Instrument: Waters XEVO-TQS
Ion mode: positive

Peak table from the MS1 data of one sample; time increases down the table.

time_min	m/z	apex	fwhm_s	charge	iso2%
8.87	140.026	1.0e7	9	-	-
8.87	268.997	9.6e6	5	-	-
8.87	140.154	9.2e6	11	-	-
8.89	284.365	1.1e7	19	-	-
8.89	90.905	1.1e7	13	-	-
8.89	105.827	9.9e6	24	-	-
8.89	144.573	9.4e6	6	-	-
8.91	181.075	1.2e7	65	-	-
8.91	97.374	1.2e7	73	-	-
8.91	105.251	1.2e7	14	-	-
8.91	90.777	1.1e7	15	-	-
8.91	95.388	1.1e7	28	-	-
8.91	104.931	1.1e7	12	-	-
8.91	132.597	1.0e7	23	-	-
8.91	134.774	1.0e7	8	-	-
8.91	85.205	1.0e7	8	-	-
8.91	84.949	1.0e7	11	-	-
8.92	96.669	1.5e7	94	-	-
8.92	138.937	1.5e7	76	-	-
8.92	106.980	1.3e7	84	-	-
8.92	107.236	1.2e7	53	-	-
8.92	90.969	1.1e7	16	-	-
8.92	91.033	1.0e7	12	-	-
8.92	285.069	9.9e6	17	-	-
8.92	88.856	9.8e6	10	-	-
8.94	214.951	1.3e7	80	-	-
8.94	153.346	1.3e7	59	-	-
8.94	284.109	1.1e7	12	-	-
8.94	604.437	1.0e7	10	-	-
8.94	512.243	1.0e7	14	-	-
8.96	152.898	1.4e7	78	-	-
8.96	123.311	1.2e7	25	-	-
8.96	180.883	1.2e7	55	-	-
8.96	179.282	1.2e7	57	-	-
8.96	703.927	1.1e7	21	-	-
8.96	163.144	1.1e7	13	-	-
8.96	94.620	1.0e7	34	-	-
8.96	779.536	9.7e6	4	-	-
8.96	106.276	9.4e6	8	-	-
8.97	239.733	1.5e7	26	-	-
8.97	180.947	1.2e7	56	-	-
8.97	71.372	1.1e7	23	-	-
8.97	284.493	1.1e7	16	-	-
8.99	147.326	1.1e7	21	-	-
9.01	276.681	1.8e7	131	-	-
9.01	239.797	1.7e7	30	-	-
9.01	144.637	1.2e7	57	-	-
9.01	106.916	1.1e7	28	-	-
9.01	153.410	1.0e7	12	-	-
9.01	284.173	1.0e7	19	-	-
9.02	68.682	1.2e7	31	-	-
9.02	107.300	9.7e6	17	-	-
9.04	153.090	1.6e7	71	-	-
9.04	181.011	1.2e7	16	-	-
9.04	108.837	1.2e7	68	-	-
9.04	163.080	1.1e7	7	-	-
9.04	295.058	1.0e7	7	-	-
9.06	138.745	1.3e7	38	-	-
9.07	179.218	1.3e7	82	-	-
9.07	123.183	1.2e7	4	-	-
9.07	285.197	1.1e7	11	-	-
9.07	166.859	9.8e6	7	-	-
9.07	268.997	9.6e6	12	-	-
9.09	181.203	1.3e7	59	-	-
9.09	106.148	1.3e7	34	-	-
9.09	279.562	1.2e7	39	-	-
9.09	181.331	1.2e7	57	-	-
9.09	88.728	1.1e7	7	-	-
9.11	214.695	2.0e7	202	-	-
9.11	240.565	1.4e7	31	-	-
9.11	139.257	1.3e7	48	-	-
9.11	139.321	1.1e7	14	-	-
9.11	57.282	1.0e7	24	-	-
9.11	295.314	9.7e6	7	-	-
9.11	295.250	9.6e6	10	-	-
9.12	85.013	1.4e7	30	-	-
9.12	106.212	1.1e7	29	-	-
9.12	85.205	1.1e7	12	-	-
9.14	240.501	1.8e7	39	-	-
9.14	82.708	1.2e7	34	-	-
9.14	84.821	1.2e7	38	-	-
9.14	94.620	1.1e7	8	-	-
9.14	91.161	1.1e7	5	-	-
9.14	512.371	1.0e7	16	-	-
9.14	162.952	9.8e6	9	-	-
9.16	118.764	1.2e7	17	-	-
9.16	134.710	9.8e6	11	-	-
9.17	122.799	1.3e7	36	-	-
9.17	84.885	1.1e7	29	-	-
9.17	135.287	1.1e7	15	-	-
9.17	125.168	1.0e7	9	-	-
9.19	56.769	1.3e7	22	-	-
9.19	139.129	1.3e7	37	-	-
9.19	71.372	1.2e7	10	-	-
9.19	105.891	1.1e7	36	-	-
9.19	124.912	1.1e7	14	-	-
9.21	293.585	1.6e7	163	-	-
9.21	139.065	1.5e7	73	-	-
9.21	178.962	1.2e7	60	-	-
9.21	105.059	1.1e7	13	-	-
9.21	177.233	1.1e7	21	-	-
9.22	139.193	1.3e7	39	-	-
9.22	106.020	1.2e7	39	-	-
9.22	180.947	1.1e7	15	-	-
9.22	284.557	1.1e7	23	-	-
9.22	123.311	1.1e7	10	-	-
9.22	285.005	1.1e7	12	-	-
9.22	177.041	1.0e7	18	-	-
9.22	205.986	1.0e7	5	-	-
9.24	106.084	1.3e7	68	-	-
9.24	179.090	1.3e7	79	-	-
9.24	586.511	1.3e7	17	-	-
9.24	178.898	1.2e7	21	-	-
9.24	284.493	1.2e7	25	-	-
9.26	179.026	1.2e7	71	-	-
9.26	138.809	1.2e7	45	-	-
9.26	110.759	1.0e7	17	-	-
9.27	215.015	1.4e7	176	-	-
9.27	151.233	1.3e7	66	-	-
9.27	215.335	1.2e7	34	-	-
9.27	147.326	1.1e7	10	-	-
9.27	162.824	9.8e6	11	-	-
9.27	282.124	9.6e6	7	-	-
9.29	151.361	1.1e7	37	-	-
9.29	85.077	1.1e7	18	-	-
9.29	284.045	1.1e7	22	-	-
9.29	181.331	1.0e7	6	-	-
9.31	106.276	1.4e7	25	-	-
9.31	293.649	1.2e7	11	-	-
9.31	285.197	1.2e7	12	-	-
9.31	179.154	1.2e7	31	-	-
9.31	284.109	1.2e7	28	-	-
9.31	110.823	1.1e7	13	-	-
9.31	89.304	1.1e7	6	-	-
9.32	109.350	1.5e7	24	-	-
9.32	82.772	1.4e7	108	-	-
9.32	214.887	1.3e7	30	-	-
9.32	150.656	1.2e7	28	-	-
9.32	586.191	1.1e7	23	-	-
9.32	162.888	9.7e6	9	-	-
9.32	205.602	9.5e6	9	-	-
9.34	108.966	1.3e7	138	-	-
9.34	105.956	1.2e7	43	-	-
9.34	182.100	1.1e7	13	-	-
9.34	176.977	1.1e7	18	-	-
9.34	586.255	1.1e7	20	-	-
9.36	109.286	1.5e7	143	-	-
9.36	107.044	1.2e7	37	-	-
9.36	125.040	1.2e7	25	-	-
9.36	284.173	1.2e7	27	-	-
9.36	85.205	1.2e7	32	-	-
9.36	282.380	1.0e7	7	-	-
9.36	88.664	9.6e6	7	-	-
9.37	215.079	1.4e7	88	-	-
9.37	215.271	1.4e7	87	-	-
9.37	214.823	1.1e7	7	-	-
9.39	292.753	2.0e7	196	-	-
9.39	284.237	1.6e7	50	-	-
9.39	85.141	1.5e7	34	-	-
9.39	124.976	1.1e7	17	-	-
9.39	274.952	1.1e7	18	-	-
9.39	206.114	1.0e7	9	-	-
9.41	179.282	1.3e7	6	-	-
9.41	275.016	1.3e7	15	-	-
9.41	135.031	1.3e7	80	-	-
9.41	178.898	1.3e7	10	-	-
9.41	122.735	1.3e7	48	-	-
9.41	275.144	1.2e7	17	-	-
9.41	91.033	1.2e7	15	-	-
9.41	603.989	1.1e7	6	-	-
9.41	283.981	1.0e7	24	-	-
9.42	134.967	1.4e7	55	-	-
9.42	134.902	1.3e7	57	-	-
9.42	274.888	1.3e7	15	-	-
9.44	279.498	1.5e7	539	-	-
9.44	57.218	1.4e7	68	-	-
9.44	705.720	1.3e7	19	-	-
9.44	178.962	1.3e7	9	-	-
9.44	57.282	1.3e7	21	-	-
9.44	94.620	1.2e7	13	-	-
9.44	179.346	1.2e7	7	-	-
9.44	278.538	1.1e7	13	-	-
9.44	125.168	1.1e7	9	-	-
9.44	779.664	1.0e7	25	-	-
9.46	277.641	1.5e7	91	-	-
9.46	107.172	1.1e7	36	-	-
9.46	181.139	1.1e7	7	-	-
9.46	91.161	1.0e7	13	-	-
9.47	150.913	1.5e7	79	-	-
9.47	150.785	1.4e7	80	-	-
9.47	604.245	1.4e7	206	-	-
9.47	135.223	1.3e7	32	-	-
9.47	117.611	1.2e7	25	-	-
9.47	135.287	1.1e7	14	-	-
9.47	147.326	1.0e7	7	-	-
9.49	106.148	1.2e7	19	-	-
9.49	275.080	1.2e7	26	-	-
9.49	285.261	1.1e7	15	-	-
9.51	111.143	1.6e7	28	-	-
9.51	135.159	1.4e7	93	-	-
